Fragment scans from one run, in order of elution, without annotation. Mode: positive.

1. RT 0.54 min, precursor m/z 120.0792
120.0810:999  118.0596:75  115.0075:96  111.0151:60  105.0397:51  103.0525:159  91.0490:63

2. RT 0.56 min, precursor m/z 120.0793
120.0794:999  114.9632:57  103.0522:211  93.0682:181

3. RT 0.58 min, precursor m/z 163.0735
163.0743:999  160.0583:59  153.0474:117  151.0390:62  148.0403:70  145.0909:72  139.0358:59  132.0519:57  129.0567:69  105.0316:367

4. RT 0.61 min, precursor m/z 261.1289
261.1286:999  243.1579:64  227.1000:64  221.0255:81  197.0695:122  169.0543:58  139.0728:55  116.0262:55  105.0296:77  87.1020:58

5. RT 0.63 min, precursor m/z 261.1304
261.1306:999  233.0226:55  187.0685:63  183.0877:65  176.0306:72  157.0822:72  144.0794:63  142.0878:63  124.0773:80  85.0295:50

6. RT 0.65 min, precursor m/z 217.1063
217.1038:999  215.0245:50  201.0949:34  199.1012:39  178.9990:40  173.0118:36  121.0619:43  105.0328:74  100.0750:33  86.0602:32

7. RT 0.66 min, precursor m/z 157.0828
157.0815:999  139.0760:61  129.9440:54  125.0339:47  125.0013:49  117.0358:54  113.0582:50  110.0311:49  97.0634:110  74.9303:50

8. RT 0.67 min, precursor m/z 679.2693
507.1679:28  426.9603:28  367.1421:86  366.1375:348  365.1356:999  364.9872:30  339.1155:45  338.1109:120  337.1027:714  203.0847:32

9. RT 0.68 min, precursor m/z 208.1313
208.1313:999  185.0235:75  181.0442:68  162.0584:83  162.0065:91  154.0324:63  144.0393:70  105.0313:103  101.0583:78  99.0786:63

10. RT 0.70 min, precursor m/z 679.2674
366.1338:327  365.1347:999  365.0684:43  350.0288:32  338.1068:147  337.1035:620  316.1341:30  205.0935:32  149.0445:38  143.0683:30

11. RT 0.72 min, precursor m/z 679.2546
590.0998:33  367.1370:38  366.1397:208  366.0771:35  365.1353:999  340.1146:31  339.1101:50  338.1052:69  337.1038:598  163.0580:41

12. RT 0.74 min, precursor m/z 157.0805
157.0816:999  141.0915:64  137.0231:94  133.0514:83  124.9979:129  122.0308:86  116.9738:105  111.0800:97  106.9901:129  93.0327:67

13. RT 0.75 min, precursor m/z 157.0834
157.0833:999  148.0536:78  143.9439:84  140.1007:78  136.8280:60  125.0030:75  118.0330:93  117.9556:72  111.0775:63  97.0627:72

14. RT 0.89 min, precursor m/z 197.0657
197.0674:999  178.0921:66  173.9811:61  161.0587:69  160.9953:79  151.1237:71  151.0279:82  140.0436:327  111.0560:76  105.0325:137

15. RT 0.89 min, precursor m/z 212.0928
212.0894:247  184.0987:119  165.0496:44  151.0377:101  149.0587:999  138.0907:47  137.0564:61  106.0350:46  105.0327:320  89.0601:45

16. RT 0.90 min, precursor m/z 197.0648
197.0664:999  179.1158:77  160.0677:75  159.0551:73  154.9740:75  153.0963:77  140.0432:242  135.0391:75  105.0320:133  98.0608:70

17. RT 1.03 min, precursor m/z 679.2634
481.3090:25  366.1359:194  365.1350:999  338.1089:107  337.1059:587  337.0369:37  303.1504:29  291.1104:34  265.0726:26  143.0674:27

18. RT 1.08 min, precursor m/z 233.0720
209.0640:850  193.0492:263  188.0314:254  155.0690:263  136.1015:351  128.0577:298  125.0529:307  119.0017:272  105.0304:999  76.0366:254

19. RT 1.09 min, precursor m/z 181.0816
181.0814:999  162.0591:93  159.9690:152  141.9549:104  127.0314:126  123.0398:73  113.9628:76  97.9684:126  95.9702:90  93.0692:104

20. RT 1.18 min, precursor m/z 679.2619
589.1524:25  393.1045:27  367.1536:56  366.1378:196  365.1342:999  365.0722:31  338.1106:63  337.1037:554  337.0554:47  336.9561:54

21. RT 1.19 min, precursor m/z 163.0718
163.0735:999  158.0072:61  140.0578:53  139.0389:86  135.0434:55  117.0494:63  114.9693:68  105.0306:596

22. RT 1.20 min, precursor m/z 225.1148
199.9829:999  182.9604:743  181.0694:628  168.1074:651  159.9743:558  151.0828:651  141.9581:976  136.0771:604  126.1312:883  86.0578:604

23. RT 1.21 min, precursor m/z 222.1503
222.1485:999  197.0130:120  188.1226:89  172.0565:89  149.0461:98  145.0738:83  123.0400:86  113.0550:80  105.0310:218  95.0902:92

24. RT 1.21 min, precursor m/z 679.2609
495.0247:23  366.1372:174  365.1353:999  365.0655:44  338.1098:174  337.1041:516  281.1481:25  274.3455:25  221.0363:28  143.0706:32

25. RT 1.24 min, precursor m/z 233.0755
233.0780:999  229.0021:62  215.0223:131  209.0668:58  201.0282:55  196.9556:45  181.0498:51  176.0744:40  167.0001:40  134.0975:44

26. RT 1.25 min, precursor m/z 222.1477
222.1498:999  200.9438:57  187.1085:76  174.9863:57  142.0811:59  131.0520:67  122.0983:119  106.0363:57  105.0256:52  97.9693:55

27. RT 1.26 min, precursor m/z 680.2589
438.0728:22  432.4911:20  367.1373:51  366.1389:211  365.1356:999  365.0829:32  361.9439:23  338.1124:84  337.1035:573  143.0681:28

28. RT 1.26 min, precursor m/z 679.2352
590.0352:21  366.1374:243  365.1355:999  365.0874:46  338.1059:95  337.1030:405  188.7766:23  143.0696:35

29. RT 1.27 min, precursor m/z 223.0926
223.0960:999  183.9215:114  165.0821:79  164.1004:89  159.9915:98  149.0121:92  147.0867:124  123.0980:171  122.0994:428  111.0711:92

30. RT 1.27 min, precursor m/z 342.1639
342.1671:396  287.0743:40  223.0627:37  215.1113:38  195.0794:33  183.0951:32  172.0860:46  164.0766:174  163.0745:999  105.0311:185

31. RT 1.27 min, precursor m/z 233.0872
211.9410:687  202.9739:843  197.0061:999  196.0948:749  188.0647:843  181.9500:780  159.0000:749  102.0948:780  99.0783:687  81.0679:687

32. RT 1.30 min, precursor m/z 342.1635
342.1647:387  340.1468:52  336.7771:46  272.0247:52  268.0110:42  214.0695:41  164.0808:62  163.0734:999  136.0727:49  105.0309:233

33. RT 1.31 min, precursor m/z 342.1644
342.1630:287  255.0604:42  214.1090:55  196.0900:61  163.0743:999  160.1256:36  154.0894:41  136.0760:47  105.0313:246  98.0573:35

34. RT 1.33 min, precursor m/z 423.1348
421.1845:86  298.0929:67  292.0794:100  291.0852:999  233.0696:57  225.1077:103  223.0896:58  147.0417:121  139.0383:380  123.0433:220

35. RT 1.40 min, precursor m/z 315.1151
150.0608:125  149.0583:999  105.0319:106

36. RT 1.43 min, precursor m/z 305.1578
305.1574:999  296.1612:66  270.0963:73  251.0875:132  200.0174:66  199.1663:57  193.0500:75  176.9437:55  160.0743:66  124.0762:66

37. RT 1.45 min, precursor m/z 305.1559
305.1570:999  303.0870:102  280.0009:59  274.9043:59  214.0830:74  202.0833:61  163.0716:54  151.0396:61  105.0423:54  89.0269:56

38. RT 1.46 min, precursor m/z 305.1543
305.1582:999  303.1047:48  243.1494:37  227.0619:40  213.0378:38  209.0148:45  184.0428:41  163.0250:40  151.0369:38  105.0322:57

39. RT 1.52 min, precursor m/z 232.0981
232.0976:999  218.0720:161  215.0119:155  197.0161:392  195.1027:190  177.0639:202  157.0202:143  125.0813:196  105.0207:321  83.0458:155

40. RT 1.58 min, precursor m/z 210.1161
166.0313:139  163.1126:233  149.0604:999  149.0384:168  116.0433:106  109.0656:119  106.0374:110  105.0320:737  105.0160:168  97.0265:131

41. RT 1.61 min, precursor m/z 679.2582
367.1502:25  366.1349:184  365.1358:999  338.1064:67  337.1043:525  336.3307:25  143.1087:22  143.0679:24  139.0493:29  85.0262:22

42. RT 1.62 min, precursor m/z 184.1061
167.1039:258  165.0897:999  159.9677:826  155.1052:373  141.9548:710  137.0941:452  125.0591:962  123.0837:252  113.9632:710  97.9667:342

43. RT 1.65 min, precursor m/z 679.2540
551.9762:25  367.1461:48  366.1297:70  365.1344:999  365.0977:71  338.1068:165  337.1008:368  244.2046:31  241.9998:24  139.0387:31

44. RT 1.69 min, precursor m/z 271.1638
271.1651:999  247.0300:81  222.9719:64  189.0867:74  183.1138:62  169.0881:59  139.0367:142  138.0862:66  136.0782:83  128.0687:81

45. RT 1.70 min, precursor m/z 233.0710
229.0757:293  220.0569:414  218.0697:636  215.0201:535  209.0630:706  201.0410:474  189.0985:333  178.9969:343  106.0346:252  105.0310:999

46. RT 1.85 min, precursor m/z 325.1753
325.1760:999  225.1203:57  208.1158:67  207.1134:519  196.0392:42  189.1009:109  189.0772:38  161.1056:48  152.0603:38  117.0723:40

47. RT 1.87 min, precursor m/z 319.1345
319.1349:999  317.2053:69  317.1886:55  304.0932:79  262.1433:59  256.1689:55  219.0509:57  202.0931:67  150.0682:84  147.0445:57

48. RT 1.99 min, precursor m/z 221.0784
221.0786:999  198.0870:110  187.0947:90  179.0755:106  149.0213:119  121.0981:84  105.0273:122  95.0820:155  86.9721:81  84.0795:103

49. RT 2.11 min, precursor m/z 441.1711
441.1746:999  439.1898:73  438.6564:67  269.1335:62  252.1312:88  241.1403:74  217.1021:73  181.0506:56  164.0751:67  149.0582:59

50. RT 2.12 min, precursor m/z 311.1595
311.1590:999  309.1832:211  309.1323:53  293.1405:43  267.1311:39  211.1101:62  204.1068:39  193.0952:90  181.0506:51  149.0578:53

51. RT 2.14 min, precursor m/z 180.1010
180.1027:999  168.0668:71  165.0648:71  150.0893:74  123.0444:91  119.0495:56  114.0175:74  95.9705:71  81.0479:56  80.0473:122

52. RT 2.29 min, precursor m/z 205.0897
205.0911:999  183.0752:94  169.1208:34  167.9797:27  165.1320:30  162.9672:32  161.0645:172  145.0147:39  139.0498:59  123.0564:26

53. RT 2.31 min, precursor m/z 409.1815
409.1836:660  407.1890:999  349.1808:78  293.1053:38  278.1130:27  259.0750:27  250.0696:30  240.0836:28  227.0915:39  196.0821:27

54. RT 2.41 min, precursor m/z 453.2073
453.2106:999  451.2106:152  434.1515:36  351.1953:29  341.1443:28  247.0555:34  227.1005:36  199.0764:30  190.1182:29  148.0994:28

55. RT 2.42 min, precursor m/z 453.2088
453.2090:999  451.2158:961  451.1628:83  451.1222:33  407.2035:25  393.2058:69  296.1561:28  228.0995:25  181.0473:27  147.8158:27

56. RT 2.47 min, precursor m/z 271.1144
271.1149:999  265.0458:50  247.0233:189  235.1310:64  226.0529:41  204.0557:34  164.0896:32  153.0554:32  128.0556:40  102.0528:48

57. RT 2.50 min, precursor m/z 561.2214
388.1357:164  387.1327:999  387.0815:74  337.1032:94  250.0697:50  249.0639:381  232.0581:45  231.0534:274  213.0424:191  195.0345:44

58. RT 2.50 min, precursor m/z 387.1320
387.1360:980  385.2264:288  385.1610:221  298.1030:171  271.1378:205  249.0651:866  231.0526:999  213.0438:237  202.0977:177  95.0480:237

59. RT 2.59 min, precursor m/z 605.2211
605.2210:999  603.2540:56  602.2887:77  602.2229:65  529.1371:49  365.1270:112  337.0914:109  289.1115:52  249.1107:51  163.0397:67

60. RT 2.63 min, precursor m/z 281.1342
279.1177:500  265.1943:431  263.1352:412  252.1537:353  220.0582:343  219.1057:372  217.1204:460  182.0634:372  165.0917:999  147.0376:862

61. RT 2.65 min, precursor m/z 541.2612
541.2607:999  539.2675:169  482.2655:13  481.2618:16  343.1123:21  337.0984:18  271.1320:20  267.1532:11  198.0890:11  181.0483:42

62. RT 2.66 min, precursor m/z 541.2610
541.2634:478  539.2666:999  482.2739:22  481.2630:126  181.0482:45

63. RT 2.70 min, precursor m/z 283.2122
283.2097:999  281.1299:126  266.1419:143  265.1479:222  225.1058:339  183.0970:123  152.0563:123  123.0418:634  112.0848:933  101.0609:129

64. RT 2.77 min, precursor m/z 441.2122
441.2126:999  439.1960:26  439.1480:27  285.1107:80  267.1023:49  225.0902:209  223.0753:41  157.1084:68  98.0609:46  97.0706:28

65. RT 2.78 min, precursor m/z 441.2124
441.2120:999  439.2475:55  439.1994:59  439.1656:53  439.1116:52  285.1135:121  225.0910:198  157.1085:61  140.0797:55  98.0550:49

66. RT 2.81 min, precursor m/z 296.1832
237.0879:57  177.1125:366  155.0998:222  146.0961:77  133.0846:999  131.0692:51  124.0796:334  102.0660:242  89.0576:820  80.0537:245

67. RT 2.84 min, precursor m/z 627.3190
627.3186:999  625.2899:14  625.2257:16  624.6279:14  624.3841:28  570.3176:28  569.3140:142  383.1971:16  164.0690:14  137.0588:14

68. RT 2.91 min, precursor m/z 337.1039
337.1034:999  315.1627:19  262.1198:16  233.0735:18  207.0492:15  166.0875:26  164.0729:18  126.0890:16  121.0640:14  103.0347:16

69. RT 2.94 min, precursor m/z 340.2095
338.1078:140  177.1111:361  163.0735:95  155.0981:211  146.0939:103  133.0849:792  124.0795:253  102.0659:289  89.0578:999  80.0532:238

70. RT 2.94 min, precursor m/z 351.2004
283.1707:79  221.1389:156  210.1168:168  188.1026:259  177.1117:320  166.0897:450  144.0765:340  133.0845:549  90.0613:102  89.0578:999

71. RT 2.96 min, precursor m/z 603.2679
433.1735:49  417.1692:32  416.1669:191  415.1635:999  264.0824:40  263.0797:395  246.0723:36  245.0689:332  227.0582:182  209.0472:51

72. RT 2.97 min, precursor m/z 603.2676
433.1742:44  417.1692:43  416.1669:175  415.1640:999  264.0805:37  263.0794:371  246.0701:34  245.0694:304  227.0580:172  209.0470:32

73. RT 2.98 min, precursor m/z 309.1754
307.1514:999  291.1702:421  283.0922:103  251.0678:374  237.0896:212  223.0744:406  166.0853:168  147.0400:109  126.0906:331  83.0848:106

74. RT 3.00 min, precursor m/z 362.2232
221.1372:119  177.1118:456  164.1048:142  163.0727:165  155.0992:237  133.0845:999  124.0797:263  102.0675:305  89.0580:990  80.0535:232

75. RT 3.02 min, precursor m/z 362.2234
221.1388:125  199.1241:168  177.1115:393  163.0715:161  155.0980:339  146.0924:180  133.0848:592  124.0809:168  89.0585:999  80.0537:154

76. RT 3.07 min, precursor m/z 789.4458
789.4461:999  786.4883:31  786.4405:12  785.4907:57  626.7553:12  423.1758:17  305.1523:13  134.0884:14  133.0822:12  89.0576:39

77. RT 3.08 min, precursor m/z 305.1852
305.1865:776  245.1632:207  181.1062:104  180.1021:999  168.1006:90  167.0892:55  166.0855:285  138.0924:126  124.0737:82  120.0806:44

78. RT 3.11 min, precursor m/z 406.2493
199.1256:152  177.1110:353  164.1068:122  155.0990:220  133.0851:999  124.0798:220  102.0666:106  89.0581:837  87.0423:95  80.0524:174

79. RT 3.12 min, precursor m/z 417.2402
233.0787:408  221.1358:325  188.1036:308  177.1129:450  166.0905:255  155.0978:190  149.0581:165  144.0761:205  133.0845:831  89.0580:999

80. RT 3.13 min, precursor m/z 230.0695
230.0691:999  225.0619:88  215.0222:289  207.0508:66  197.0115:145  179.0008:107  160.9881:64  150.0613:198  149.0591:203  105.0325:546

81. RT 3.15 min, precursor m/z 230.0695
230.0694:999  215.0201:208  212.1011:60  207.0511:77  197.0110:142  179.0019:122  163.0275:55  150.0625:142  149.0592:163  105.0316:443

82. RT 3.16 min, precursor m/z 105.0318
105.0315:999  95.0473:112  77.0363:105

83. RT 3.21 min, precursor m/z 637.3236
637.3234:999  512.2378:66  470.2595:29  469.2576:79  345.1756:132  344.1725:611  343.1647:363  329.1491:24  285.1603:55  271.1441:47

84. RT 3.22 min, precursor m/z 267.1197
267.1213:999  237.0953:122  195.0980:106  184.0604:77  183.1177:80  181.1049:104  171.0127:102  170.0754:80  120.0805:82  85.0279:73

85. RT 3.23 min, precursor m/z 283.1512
283.1515:999  281.1724:69  265.1560:84  251.0440:80  247.1316:160  240.1136:76  223.1367:134  123.1181:86  109.0610:67  99.0447:78

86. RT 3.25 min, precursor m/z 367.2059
367.2097:999  365.1942:267  365.1381:768  349.1978:129  309.1663:121  294.1757:50  293.1327:47  252.1249:44  251.1243:288  123.0423:52

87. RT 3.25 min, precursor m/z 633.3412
633.3411:500  630.3250:240  622.8477:222  622.3487:211  469.2548:171  344.1716:999  343.1649:856  337.0975:127  180.1019:130  177.1107:139

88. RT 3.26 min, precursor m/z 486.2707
486.2710:999  484.2662:42  362.1906:109  361.1874:616  343.1755:87  196.1079:36  188.0988:53  166.0871:53  133.0827:70  89.0576:87

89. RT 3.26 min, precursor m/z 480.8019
479.2563:221  479.2235:268  478.2097:206  460.3033:233  232.1357:238  221.1374:300  166.0886:250  144.0730:245  133.0845:999  89.0579:788

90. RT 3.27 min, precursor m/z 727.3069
727.3018:170  596.2685:75  435.1257:122  305.1865:138  304.0863:253  303.0856:999  293.1858:69  180.1023:103  168.0995:102  151.0356:288

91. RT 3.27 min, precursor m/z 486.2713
486.2714:999  484.2797:207  362.1900:135  361.1854:590  360.1965:66  359.1998:131  343.1722:56  178.0968:55  139.0742:60  133.0850:87

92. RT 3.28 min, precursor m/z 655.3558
655.3563:999  652.8469:143  652.3406:155  644.3635:262  351.1757:103  339.1114:117  338.1047:470  337.1040:711  133.0853:155  89.0569:168

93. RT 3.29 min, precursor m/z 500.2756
500.2737:999  498.2890:226  376.2102:75  375.1911:555  357.1769:113  303.1744:98  177.1128:114  133.0847:169  126.0886:86  89.0580:209

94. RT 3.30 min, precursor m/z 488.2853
488.2851:999  486.2647:143  474.3622:120  361.1844:114  197.1083:220  196.1065:988  184.1093:81  180.1026:74  178.0974:388  160.0870:75

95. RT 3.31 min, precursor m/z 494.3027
491.2554:109  491.2177:80  476.3604:78  475.3593:340  474.3559:999  180.1003:105  177.1109:133  133.0825:262  128.0725:86  89.0583:364

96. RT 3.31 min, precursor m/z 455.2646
455.2623:999  453.2699:421  453.2164:228  331.1837:302  330.1820:779  309.1619:117  288.1703:308  271.1419:313  243.0883:106  135.0910:126

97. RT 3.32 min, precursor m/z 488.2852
488.2844:822  486.2665:32  486.2232:36  474.3559:120  361.1822:54  197.1111:88  196.1075:999  184.1064:61  178.0967:304  128.0695:32

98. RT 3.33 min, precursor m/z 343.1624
343.1635:999  341.1154:45  282.9118:29  225.1103:37  164.0831:42  163.0757:706  153.0225:26  149.0970:47  105.0312:220  83.0843:28

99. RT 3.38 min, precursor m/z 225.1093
225.1106:999  209.1582:128  208.1388:87  207.1359:131  200.0694:87  165.1247:99  153.0896:157  150.9813:102  143.9918:93  107.0841:107

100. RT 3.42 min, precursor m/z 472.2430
472.2425:388  470.2720:55  347.1590:245  304.1749:49  303.1704:238  293.1880:87  181.1037:103  180.1011:999  168.0995:73  168.0639:89

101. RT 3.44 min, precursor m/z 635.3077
635.3064:999  512.2285:49  511.2294:223  510.2235:715  344.1308:80  343.1297:269  337.1031:73  285.1230:61  181.0476:49  180.0985:61

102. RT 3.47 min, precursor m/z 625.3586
625.3615:999  594.3361:399  593.3318:919  469.2525:362  468.2498:903  345.1749:148  344.1728:726  343.1671:282  301.1547:184  285.1584:234

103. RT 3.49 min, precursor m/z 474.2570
474.2604:290  472.2367:40  326.1618:70  306.1844:39  305.1817:116  293.1841:59  181.1066:94  180.1012:999  168.1009:94  126.0891:52

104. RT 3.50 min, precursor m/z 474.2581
474.2602:368  472.2323:21  326.1564:21  306.1846:24  305.1840:147  293.1826:38  181.1028:138  180.1010:999  126.0910:38  120.0777:27

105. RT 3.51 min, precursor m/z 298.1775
298.1792:622  285.1569:90  272.1493:55  268.1664:57  211.0750:75  180.1005:85  166.0842:182  126.0900:999  84.0865:61  83.0842:352

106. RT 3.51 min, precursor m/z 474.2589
474.2593:435  472.2494:42  472.1642:25  459.2877:27  326.1561:37  305.1834:148  181.1032:85  180.1011:999  168.0992:52  126.0890:41

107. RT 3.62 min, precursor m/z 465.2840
465.2852:999  447.2791:455  430.2669:187  429.2566:464  412.2527:168  411.2503:214  345.1458:378  173.1298:204  147.1130:178  85.0636:227

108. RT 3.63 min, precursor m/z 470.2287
468.2620:89  468.2328:82  467.2570:91  467.2161:75  346.1285:86  345.1425:999  293.1842:76  254.1391:76  213.1062:70  153.0947:82

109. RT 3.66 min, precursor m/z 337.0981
335.1783:999  326.1469:46  303.1732:41  291.1924:42  290.1695:48  217.0197:42  200.1550:41  155.1059:57  141.0898:40  81.0356:47

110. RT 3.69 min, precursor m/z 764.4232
764.4175:391  481.2635:81  461.2487:204  460.2448:850  335.1736:96  303.1678:108  181.1027:87  180.1009:999  168.1039:122  168.0656:79

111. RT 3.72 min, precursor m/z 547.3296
547.3263:999  545.3122:137  422.2496:202  337.1063:365  299.1741:92  298.1669:474  297.1621:174  272.1513:198  225.1408:141  180.1013:90

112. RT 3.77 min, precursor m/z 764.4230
764.4238:504  762.4275:72  461.2451:432  460.2422:999  332.1891:65  306.1821:54  181.1001:92  180.1009:990  168.1019:131  168.0648:111

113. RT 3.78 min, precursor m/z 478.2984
478.3015:999  476.2459:64  475.2624:99  475.2382:68  463.2731:143  398.3428:303  381.3366:228  380.3289:934  182.1061:61  99.0402:58

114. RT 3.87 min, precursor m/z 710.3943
710.3915:999  708.3589:126  586.3256:169  585.3085:227  461.2275:144  460.2224:548  366.1442:111  365.1366:630  293.1307:175  183.1197:151

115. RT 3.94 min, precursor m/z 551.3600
551.3585:999  549.3426:599  427.2777:182  426.2753:536  425.2644:73  302.1927:140  301.1890:522  300.1824:539  299.1754:351  227.1534:52

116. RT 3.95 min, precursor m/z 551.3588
551.3573:999  549.3416:218  427.2777:87  426.2746:345  425.2646:24  302.1934:65  301.1899:357  300.1811:139  299.1743:79  241.1684:34

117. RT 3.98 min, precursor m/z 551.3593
551.3579:999  549.3458:248  427.2745:145  426.2749:472  425.2613:48  302.1937:91  301.1898:474  300.1828:330  299.1753:221  126.0899:53

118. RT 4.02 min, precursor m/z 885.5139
885.5108:999  883.4941:505  760.4252:299  635.3412:203  593.3374:168  591.3109:158  468.2487:200  466.2329:314  344.1686:150  343.1658:605

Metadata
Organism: Homo sapiens
MS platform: maXis
Run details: material: feces
Dataset: Danone fermentation study
